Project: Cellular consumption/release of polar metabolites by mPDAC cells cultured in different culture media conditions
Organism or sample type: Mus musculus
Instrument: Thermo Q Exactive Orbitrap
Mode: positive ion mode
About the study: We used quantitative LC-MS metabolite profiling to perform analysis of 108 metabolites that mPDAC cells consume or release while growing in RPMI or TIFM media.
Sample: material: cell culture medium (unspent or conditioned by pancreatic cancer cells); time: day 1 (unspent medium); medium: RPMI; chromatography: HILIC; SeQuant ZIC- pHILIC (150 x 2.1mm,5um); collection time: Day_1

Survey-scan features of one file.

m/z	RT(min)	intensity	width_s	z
500.179	9.56	6.7e5	8	-
212.096	9.58	4.2e7	36	-
93.065	9.58	2.4e7	12	-
343.154	9.58	1.1e6	12	-
134.092	9.58	7.4e5	12	-
301.075	9.58	6.5e5	34	-
291.119	9.60	3.2e6	13	1
132.070	9.60	2.1e6	14	-
273.109	9.60	1.4e6	14	1
90.055	9.60	6.7e5	13	-
129.066	9.62	5.6e6	13	1
244.080	9.62	1.6e6	14	-
391.102	9.64	4.4e6	19	1
134.083	9.64	4.3e6	12	-
307.027	9.64	2.5e6	31	1
132.081	9.64	1.1e6	13	-
104.071	9.66	1.1e7	34	1
203.053	9.66	4.0e6	15	-
390.106	9.66	1.1e6	18	-
105.043	9.66	8.9e5	33	-
217.130	9.68	8.7e6	13	1
180.087	9.68	3.0e6	36	-
386.147	9.68	3.0e6	27	1
302.071	9.68	2.0e6	36	-
234.078	9.68	1.6e6	32	-
306.031	9.68	6.8e5	16	-
225.157	9.68	6.4e5	9	-
84.045	9.72	6.3e6	5	-
358.104	9.72	1.4e6	12	-
385.151	9.72	8.2e5	27	-
198.098	9.74	5.2e6	31	-
169.059	9.76	2.0e7	9	1
174.076	9.76	2.3e6	8	-
152.087	9.76	1.1e6	8	-
159.573	9.76	8.6e5	9	-
151.048	9.76	7.8e5	8	-
185.033	9.78	1.1e6	8	-
124.079	9.80	1.2e6	13	-
315.128	9.80	9.5e5	11	-
147.113	9.80	8.3e5	15	-
147.069	9.82	5.5e6	14	-
152.100	9.82	1.8e6	15	-
152.032	9.82	6.8e5	20	-
135.067	9.84	4.5e7	18	-
685.187	9.84	2.1e6	13	-
130.044	9.84	1.9e6	19	-
130.037	9.84	1.5e6	15	-
102.055	9.84	1.2e6	13	-
88.058	9.84	1.1e6	18	-
335.103	9.84	8.4e5	8	-
148.080	9.86	9.6e7	16	1
171.077	9.86	2.7e7	22	1
146.093	9.86	4.7e6	13	-
424.006	9.86	7.6e5	9	-
159.516	9.86	6.4e5	11	-
147.077	9.88	1.7e9	16	1
130.050	9.88	5.8e8	19	1
152.094	9.88	2.3e8	16	-
84.045	9.88	1.4e7	9	-
151.090	9.88	6.2e6	16	-
101.071	9.88	5.2e6	14	-
293.146	9.88	4.5e6	14	1
154.098	9.88	1.5e6	15	-
358.165	9.88	1.4e6	13	-
298.163	9.88	1.1e6	15	-
75.032	9.88	7.7e5	8	-
315.199	9.88	7.6e5	15	-
137.993	9.88	6.6e5	7	-
350.418	9.88	6.5e5	15	-
176.094	9.90	3.3e6	22	-
131.047	9.90	1.6e6	19	-
153.090	9.90	1.4e6	15	-
523.469	9.90	7.9e5	15	-
159.574	9.92	1.3e6	14	-
152.088	9.92	1.3e6	14	-
129.076	9.92	8.9e5	13	-
341.051	9.92	8.7e5	11	-
84.045	9.94	1.2e7	11	-
147.084	9.94	7.6e6	15	-
130.054	9.94	5.9e6	12	-
147.088	9.94	2.9e6	8	-
147.086	9.94	2.6e6	18	-
134.064	9.94	1.8e6	22	-
147.123	9.94	1.0e6	13	-
131.022	9.94	7.3e5	15	-
129.026	9.96	1.6e7	13	-
130.055	9.96	3.6e6	11	-
146.053	9.96	1.8e6	11	-
152.099	9.96	1.4e6	16	-
130.059	9.96	1.1e6	19	-
130.066	9.96	9.8e5	6	-
159.570	9.96	9.5e5	11	-
130.057	9.97	1.6e6	16	-
170.053	9.97	1.1e6	14	-
147.055	9.97	9.3e5	5	-
295.114	9.97	8.9e5	18	-
151.008	9.99	7.5e5	20	-
133.061	10.01	4.2e7	12	-
182.132	10.01	3.7e6	12	-
268.103	10.01	1.9e6	15	1
74.097	10.01	7.0e5	20	-
137.075	10.03	2.2e6	12	-
197.095	10.09	4.7e6	11	-
108.084	10.09	4.5e6	5	-
155.043	10.09	3.2e6	17	-
93.065	10.13	1.6e6	13	-
130.046	10.15	7.7e5	17	-
108.084	10.17	8.1e6	8	-
128.071	10.17	6.6e5	59	-
162.076	10.19	1.3e6	24	-
147.072	10.23	9.8e5	13	-
109.060	10.25	1.3e7	6	-
78.046	10.25	1.2e7	5	-
203.114	10.25	1.0e7	13	1
153.078	10.27	8.8e6	4	-
109.060	10.31	1.6e7	7	-
106.050	10.33	1.5e7	7	1
76.040	10.33	1.8e6	11	-
144.983	10.33	1.0e6	271	-
78.046	10.35	2.7e7	12	-
119.073	10.35	1.9e6	11	-
84.045	10.35	1.2e6	13	-
88.058	10.39	1.3e6	6	-
134.064	10.41	9.3e5	12	-
176.094	10.43	4.3e6	13	-
189.091	10.43	1.5e6	9	-
154.075	10.43	9.0e5	12	-
153.078	10.45	2.8e8	12	1
148.061	10.45	5.6e7	12	1
135.067	10.45	2.7e7	12	-
152.074	10.45	9.3e6	12	-
146.082	10.45	2.0e6	61	-
88.058	10.45	1.6e6	7	-
106.069	10.45	1.2e6	9	-
234.078	10.45	1.1e6	32	-
364.166	10.45	7.5e5	11	-
182.124	10.47	6.2e7	12	-
181.120	10.47	2.2e6	12	-
204.106	10.47	2.2e6	12	-
176.103	10.47	9.7e5	12	-
197.042	10.47	7.7e5	14	-
165.097	10.49	1.8e7	13	-
271.142	10.49	5.2e6	12	-
153.072	10.49	1.4e6	13	-
206.124	10.49	1.0e6	15	-
153.062	10.49	7.1e5	5	-
220.082	10.57	1.1e6	15	-
238.093	10.57	1.0e6	15	-
168.097	10.59	4.7e6	12	-
138.059	10.63	4.1e7	11	1
137.055	10.63	1.0e6	11	-
134.045	10.65	1.2e7	11	1
182.023	10.65	1.2e6	15	-
104.107	10.67	1.8e7	5	-
281.138	10.71	1.4e6	15	-
310.114	10.75	5.6e6	12	1
104.071	10.77	9.1e6	48	-
292.103	10.77	1.2e6	12	1
300.188	10.77	6.8e5	12	-
255.147	10.81	9.3e5	13	-
104.071	10.83	9.9e6	6	-
113.164	10.85	3.6e7	17	1
105.111	10.85	3.5e6	18	1
104.107	10.87	6.7e7	11	1
105.043	10.91	1.1e6	25	-
104.107	10.93	6.5e7	10	-
104.071	10.93	9.4e6	10	1
100.112	10.99	9.1e5	30	-
265.112	11.05	1.2e7	19	1
263.014	11.05	3.8e6	11	1
144.048	11.05	8.7e5	19	1
122.071	11.05	7.5e5	14	-
241.032	11.07	9.9e6	13	1
337.172	11.11	1.2e6	10	1
249.046	11.11	6.9e5	12	-
130.050	11.15	4.0e6	12	-
296.098	11.15	2.1e6	6	1
278.088	11.17	8.3e5	6	-
230.099	11.35	8.6e5	12	-
319.162	11.65	1.9e6	16	1
337.172	11.69	1.1e8	17	1
441.146	11.69	1.1e6	18	1
104.071	11.91	5.9e6	26	-
162.097	12.13	9.1e5	68	-
104.071	12.15	7.7e6	16	-
156.077	12.15	3.5e6	67	1
309.166	12.32	4.1e6	25	1
104.071	12.38	6.6e6	5	-
157.170	12.44	1.7e6	65	-
105.043	12.56	8.6e5	32	1
83.061	12.92	7.7e5	13	-
115.087	12.96	2.5e6	8	1
137.111	13.00	1.0e6	22	-
133.098	13.02	6.4e7	23	1
138.114	13.02	3.4e7	23	1
116.071	13.02	6.7e6	23	1
121.088	13.02	3.1e6	22	-
115.087	13.02	2.6e6	8	-
120.104	13.02	1.1e6	20	-
83.061	13.08	8.4e5	10	1
